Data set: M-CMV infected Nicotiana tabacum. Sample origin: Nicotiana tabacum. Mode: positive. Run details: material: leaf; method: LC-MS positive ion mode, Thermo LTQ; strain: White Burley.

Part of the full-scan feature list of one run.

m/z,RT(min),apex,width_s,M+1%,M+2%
958.1,6.09,1.6e4,4,-,-
760.7,6.09,1.6e4,10,-,-
758.7,6.09,1.6e4,6,-,-
207.2,6.09,1.5e4,2,-,-
587.4,6.09,1.4e4,2,-,-
841.8,6.09,1.4e4,2,-,-
184.3,6.09,1.3e4,6,-,-
976.2,6.09,1.3e4,5,-,-
717.6,6.09,1.3e4,4,-,-
728.6,6.09,1.3e4,5,-,-
600.7,6.09,1.2e4,5,-,-
996.4,6.09,1.2e4,4,-,-
122.2,6.09,1.1e4,5,-,-
532.5,6.09,1.0e4,5,-,-
666.0,6.09,1.0e4,3,-,-
656.4,6.09,1.0e4,5,-,-
868.9,6.09,9.4e3,11,-,-
899.3,6.09,9.1e3,5,-,-
679.9,6.09,9.1e3,4,-,-
931.9,6.10,4.5e4,3,-,-
613.9,6.10,3.2e4,3,-,-
889.8,6.10,2.6e4,3,58,-
641.8,6.10,1.9e4,2,-,-
927.5,6.10,1.9e4,6,-,-
689.1,6.10,1.8e4,4,-,-
836.2,6.10,1.7e4,4,-,-
831.9,6.10,1.7e4,6,-,-
720.9,6.10,1.7e4,4,-,-
822.0,6.10,1.6e4,5,-,-
694.0,6.10,1.6e4,3,-,-
605.7,6.10,1.3e4,4,-,-
661.0,6.10,1.3e4,5,-,-
667.7,6.10,1.2e4,2,59,-
846.7,6.10,1.1e4,3,-,-
752.0,6.10,1.0e4,3,-,-
727.8,6.10,9.3e3,3,-,-
221.1,6.10,8.7e3,3,-,-
721.8,6.11,2.4e4,3,48,-
929.1,6.11,2.4e4,3,-,-
767.8,6.11,2.2e4,5,55,-
937.9,6.11,1.8e4,8,-,-
950.8,6.11,1.7e4,3,-,-
901.0,6.11,1.5e4,4,-,-
718.9,6.11,1.5e4,3,-,-
536.3,6.11,1.3e4,5,-,-
989.6,6.11,1.3e4,3,-,-
748.9,6.11,1.2e4,5,-,-
455.0,6.11,1.2e4,2,-,-
426.3,6.11,2.3e4,3,-,-
985.0,6.11,2.1e4,5,-,-
265.1,6.11,1.8e4,3,-,-
433.5,6.11,1.7e4,2,-,-
663.0,6.11,1.7e4,3,-,-
853.4,6.11,1.6e4,3,-,-
440.3,6.11,1.5e4,2,-,-
857.0,6.11,1.3e4,6,-,-
955.4,6.11,1.1e4,3,-,-
657.4,6.11,9.8e3,4,-,-
413.3,6.12,3.5e4,3,-,-
827.9,6.12,3.4e4,3,37,-
409.6,6.12,3.3e4,3,-,-
915.7,6.12,2.2e4,13,-,-
153.2,6.12,1.1e4,2,-,-
816.6,6.12,1.1e4,4,-,-
441.4,6.12,9.7e3,3,-,-
558.4,6.12,9.1e3,3,-,-
454.1,6.13,3.6e4,2,-,-
825.8,6.13,3.1e4,4,-,-
695.2,6.13,2.5e4,3,-,-
696.2,6.13,2.2e4,2,45,-
427.5,6.13,2.1e4,2,-,-
855.4,6.13,2.1e4,3,-,-
684.7,6.13,1.6e4,11,-,-
850.7,6.13,1.4e4,4,-,-
837.0,6.13,1.4e4,2,-,-
485.2,6.13,1.2e4,3,-,-
978.9,6.13,1.2e4,10,-,-
287.2,6.13,1.2e4,5,-,-
686.8,6.13,1.0e4,5,-,-
345.5,6.13,1.0e4,5,-,-
630.8,6.13,1.0e4,3,-,-
976.8,6.13,9.9e3,6,-,-
986.1,6.13,2.0e4,4,63,-
854.5,6.13,1.4e4,3,-,-
963.7,6.13,1.4e4,5,-,-
239.2,6.13,1.0e4,3,-,-
984.2,6.14,1.5e4,10,-,-
839.5,6.14,1.0e4,3,-,-
923.8,6.15,1.9e4,3,-,-
192.4,6.15,1.3e4,6,-,-
653.7,6.15,1.1e4,4,-,-
950.0,6.15,8.7e3,3,-,-
904.8,6.16,4.1e4,13,-,-
551.7,6.16,2.1e4,4,42,-
766.6,6.16,1.8e4,10,-,-
972.9,6.16,1.3e4,3,-,-
989.8,6.16,1.1e4,2,-,-
569.8,6.16,1.0e4,2,-,-
288.2,6.16,9.7e3,3,-,-
225.3,6.16,8.9e3,3,-,-
